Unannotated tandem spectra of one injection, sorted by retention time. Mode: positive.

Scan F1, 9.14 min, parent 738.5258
strong (>30%): 125.0636 158.9648 165.0903 226.9498 268.8786 366.0206 376.7560 383.1378 409.2570 439.2169 492.1413 521.4636 536.3024 551.3333 552.3217 612.4113 647.7994 649.1937 665.4143 674.9203 685.4304 695.6142

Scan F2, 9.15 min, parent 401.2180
strong (>30%): 147.1174 187.0277 191.1404 207.9902 222.0157 236.0300 238.0554 262.0428 264.0322 278.0777 280.0755 291.0823 307.9671 325.1514 326.1419 344.0177 345.6957 348.2500 352.6799 353.1762 353.6779 354.1782

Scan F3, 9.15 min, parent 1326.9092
strong (>30%): 495.2641 551.3253 607.3871 608.3872 663.4501 664.4490
medium (5-30%): 303.8317 353.0129 383.1247 439.2068 496.2696 497.2706 552.3286 609.3929 665.4622 666.4600 685.4462 998.9805
weak (<5%): 158.9727 247.2568 320.8618 456.8271

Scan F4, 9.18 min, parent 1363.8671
strong (>30%): 701.4106 702.4156
medium (5-30%): 226.9522 267.0934 311.3015 321.0155 340.1639 367.4044 401.0330 430.7472 481.8642 551.3170 571.8138 607.3947 663.4537 685.4460 686.4379 691.9294 701.4988 703.4117 704.4199 746.9423

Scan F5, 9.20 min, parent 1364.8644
strong (>30%): 607.3897 701.4075 702.4080 703.4077
medium (5-30%): 158.9699 226.9563 280.2226 402.0139 430.8999 458.0237 495.2553 496.2619 551.3201 647.3895 662.9834 663.4469 685.4343 686.4086 701.0003 701.7119 704.4088 705.4052

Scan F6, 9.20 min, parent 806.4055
strong (>30%): 552.1890 554.1853 608.2649 648.2987 664.3121 665.3246 666.3157 719.3558 765.3610 767.3715
medium (5-30%): 238.9070 277.1791 416.3134 474.1014 536.1829 556.1877 592.2099 594.2055 595.2215 642.2144 696.3182 763.3722

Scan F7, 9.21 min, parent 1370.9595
strong (>30%): 495.2567 551.3296 607.3898 663.4479 664.4522
medium (5-30%): 265.1485 373.3567 461.7027 496.2387 496.2808 552.3283 555.1884 608.4015 609.3914 665.4482 666.2981 702.3803 703.4270 704.4146 708.5140 709.4993 753.4565

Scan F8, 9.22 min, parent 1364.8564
strong (>30%): 701.4067 702.4106
medium (5-30%): 185.8972 298.9255 390.8194 476.1836 551.3214 551.3914 567.4954 618.5984 619.7672 663.3726 663.4534 685.4754 687.4664 703.4088 704.3979 708.5020 708.5201 941.4996 1000.7369 1130.0525

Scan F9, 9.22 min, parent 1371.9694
strong (>30%): 495.2645 551.3281 607.3887 663.4567 664.4572
medium (5-30%): 179.1377 355.4066 356.0072 356.0823 439.2272 496.2648 497.2765 547.9664 549.8642 608.4124 609.4450 614.5163 665.4683 703.4200 705.4137 708.5167 709.5270

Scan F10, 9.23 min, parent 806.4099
strong (>30%): 131.0656 144.0859 147.0838 208.9328 369.9263 495.2901 543.5121 592.1937 594.2310 608.2588 610.2560 648.2745 650.2839 651.2690 664.3101 665.3121 667.3079 685.4106 696.3126 719.3530 721.3708 766.3792

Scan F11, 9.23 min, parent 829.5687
strong (>30%): 163.1297 165.1441 166.1078 171.0912 197.9841 218.9228 226.9416 439.1939 510.7928 535.5836 630.3859 685.4309 686.4435 687.4421 715.4171 739.1024 754.4785 755.5043 756.4743 757.5096 772.4883 829.5618

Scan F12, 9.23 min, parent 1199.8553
strong (>30%): 537.3986 538.4002 685.4427 686.4390
medium (5-30%): 200.8678 242.1232 252.8812 291.7837 302.7954 383.0443 395.9512 447.7187 479.3855 521.5773 537.5200 539.4612 542.2045 571.0807 582.6392 663.1112 664.4598 701.4005

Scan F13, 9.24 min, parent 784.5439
strong (>30%): 122.0985 123.0952 685.4388
medium (5-30%): 58.0095 78.0265 105.9732 106.0647 117.0909 124.0910 149.0980 158.9624 226.9612 248.1342 325.7039 391.7527 439.2011 495.2588 538.6976 551.3030 686.4424 748.4498 763.5753

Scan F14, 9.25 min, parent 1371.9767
strong (>30%): 374.6962 495.2653 551.3256 552.3265 607.2854 607.3852 608.3951 657.2920 663.4455 664.4611 665.4659 703.4236 708.5067 709.5256
medium (5-30%): 369.3641 422.4149 552.3722 608.2422 663.3679 666.4163 806.5952 1264.8094

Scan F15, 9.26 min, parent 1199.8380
strong (>30%): 537.3912 538.3911 685.4332 686.4169
medium (5-30%): 206.8925 217.1596 223.7553 241.1704 242.1605 388.4781 390.8240 470.3387 520.2785 521.0869 535.4550 540.3989 542.5385 609.7501 613.5599 663.4653 703.3737 794.8976

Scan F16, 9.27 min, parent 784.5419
strong (>30%): 122.0989 123.0915 685.4317
medium (5-30%): 45.9034 61.9598 86.1106 107.0672 107.9658 118.0881 122.0748 278.8917 383.2161 475.1552 495.2801 496.2629 584.6160 607.3915 663.4706 702.8040 747.3981 747.4811 780.5142

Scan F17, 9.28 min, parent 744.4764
strong (>30%): 685.4344 686.4288
medium (5-30%): 79.0088 272.9278 366.3485 383.1226 403.0164 439.1943 491.3430 493.1844 496.3409 524.6596 526.7131 529.4527 552.5843 569.2278 576.6262 601.3703 687.4468 692.5318 741.4424 742.4454

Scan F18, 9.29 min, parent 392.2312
strong (>30%): 147.1170
medium (5-30%): 80.0489 91.0592 132.0923 132.8811 153.0019 204.8849 223.0651 225.0432 230.9665 251.0179 253.9688 287.0413 288.0325 288.1068 305.0426 307.0844 311.0667 323.0584 343.0774 343.1105 382.0791

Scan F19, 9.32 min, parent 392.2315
strong (>30%): 91.0630 102.9282 105.0763 109.1040 135.8827 147.1168 148.1233 161.1285 204.8962 214.9228 232.9367 251.0168 270.0254 277.0001 287.0300 305.0459 309.0459 311.0733
medium (5-30%): 117.0737 170.0862 185.0624 270.9288

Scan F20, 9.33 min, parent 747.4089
strong (>30%): 149.1101 158.9222 159.0903 204.9361 232.9307 255.9733 305.8718 350.8960 363.1667 375.8759 474.8383 630.7109 717.2017 747.3996
medium (5-30%): 128.1405 214.9220 236.9146 287.0402 401.0567 496.8683 503.1836 567.2538

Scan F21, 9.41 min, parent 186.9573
strong (>30%): 49.0056 97.9696 98.9633 100.9372 101.9692 105.9403 110.8971 116.9668 118.9449 118.9720 126.9682 128.9687 142.0612 146.9622 155.0594 159.0953 163.9059 178.9220
medium (5-30%): 46.0585 98.9412 98.9887 103.9443

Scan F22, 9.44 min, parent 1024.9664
strong (>30%): 340.9020 359.0858 374.0684 456.9041 548.9454 554.2368 561.8251 561.8770 598.1141 607.6237 688.6036 772.4332 810.9646 828.7790 863.6543 872.1268 946.4224 984.9032 985.9429 1001.9346 1003.9617 1024.9586

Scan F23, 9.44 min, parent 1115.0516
strong (>30%): 194.0338
medium (5-30%): 78.8708 147.0491 149.0105 175.9687 176.0266 177.0157 178.0346 192.0144 193.1192 195.9535 196.0286 197.0376 332.2013 563.2176 706.0681 789.9222 790.9855 886.6459 912.4748 1007.1633 1012.9321

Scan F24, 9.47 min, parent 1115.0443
strong (>30%): 194.0340 196.0329
medium (5-30%): 118.9656 127.8523 135.0048 137.9694 176.0165 178.0252 191.1027 193.0225 195.0352 195.0991 196.0761 197.0388 202.0150 204.0313 401.1484 468.4500 720.5637 840.6878 854.8099 922.8873

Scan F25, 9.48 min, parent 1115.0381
strong (>30%): 194.0356 196.0335
medium (5-30%): 162.9822 176.0213 189.8089 192.0220 193.1219 195.0393 195.1351 197.0320 197.0570 206.0351 553.8241 690.7147 791.1696 811.6954 890.9471 921.9677 924.6226 938.9117 951.4370 1035.0758

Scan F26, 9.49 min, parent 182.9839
strong (>30%): 77.8840 83.0194 97.0674 97.9676 98.9333 98.9610 100.9308 112.9563 113.9656 116.9702 123.9709 141.9477 155.9777
medium (5-30%): 57.9473 58.0822 96.9674 127.8882 128.9438 140.9495

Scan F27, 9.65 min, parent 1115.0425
strong (>30%): 194.0345
medium (5-30%): 96.0563 133.9868 167.0036 169.1245 174.0098 192.0199 195.0413 196.0362 204.0250 206.0201 213.9918 222.9966 544.7609 597.4763 616.8571 697.1583 752.2982 768.6483 811.6047 1046.4471 1100.3365

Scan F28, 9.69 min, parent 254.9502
strong (>30%): 97.0674 101.9511 117.9577 118.9134 133.9154 149.9068 158.9723 161.9168 165.9023 172.8695 177.9171 183.9134 186.9434 193.9082 197.8776 203.9428 216.9483
medium (5-30%): 111.0564 150.9115 168.9355 208.8709

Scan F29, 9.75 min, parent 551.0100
strong (>30%): 115.9593 115.9930 119.9619 166.9394 209.9958 226.7842 227.9727 228.9173 228.9444 247.9366 301.9200 322.2754 325.3591 348.8300 395.4881 409.7808 423.2415 433.9388 451.4917 480.4713 530.2358 537.2849

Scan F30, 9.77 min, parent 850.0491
strong (>30%): 54.9745 429.3562 563.9805 568.9855 657.7921 672.9471 676.6075 808.0065
medium (5-30%): 158.9674 346.3958 373.7837 403.9477 460.9888 480.7768 523.9485 543.9509 552.8367 629.0927 675.9836 677.0010 808.3257 809.9983

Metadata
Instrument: maXis
This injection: extract: methanol; run type: standard; dose: 10 µM
Project: NIH Pharmacologically Active Library
